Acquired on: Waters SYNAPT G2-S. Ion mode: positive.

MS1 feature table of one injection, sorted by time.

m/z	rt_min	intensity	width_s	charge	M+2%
579.329	9.58	4.6e2	24	-	-
711.504	9.59	5.1e3	5	-	-
510.436	9.59	4.8e3	4	-	-
962.732	9.59	1.3e3	6	-	-
385.235	9.59	1.2e3	5	-	-
737.555	9.59	5.9e2	5	-	-
700.517	9.59	5.9e2	16	-	-
481.872	9.59	5.9e2	4	-	-
401.209	9.59	5.7e2	6	-	-
490.385	9.59	5.3e2	5	-	-
753.526	9.59	4.9e2	27	1	-
388.393	9.59	4.1e2	15	-	-
703.432	9.59	3.7e2	11	-	-
689.491	9.61	5.7e3	6	1	10
405.357	9.61	4.2e3	4	1	-
466.409	9.61	2.6e3	4	-	-
361.330	9.61	1.4e3	6	-	-
383.313	9.61	1.1e3	6	-	-
339.288	9.61	7.1e2	3	-	-
782.584	9.61	4.9e2	16	-	-
790.592	9.61	3.7e2	9	-	-
645.464	9.63	9.3e3	3	-	-
667.477	9.63	7.9e3	3	2	-
732.585	9.63	5.1e2	23	-	-
703.538	9.63	4.6e2	18	-	-
700.572	9.63	3.6e2	5	-	-
401.232	9.64	5.9e2	14	-	-
816.582	9.64	5.6e2	11	-	-
783.600	9.64	3.8e2	52	-	-
593.423	9.66	1.3e3	7	-	-
615.383	9.66	6.5e2	9	-	-
694.520	9.66	5.7e2	7	2	-
759.559	9.66	4.9e2	24	-	-
351.142	9.66	4.6e2	19	-	-
772.567	9.66	4.1e2	12	1	-
392.313	9.68	9.2e2	8	-	-
770.567	9.68	7.1e2	8	-	-
550.425	9.68	5.8e2	11	-	-
408.287	9.68	4.5e2	8	-	-
561.364	9.68	4.3e2	31	-	-
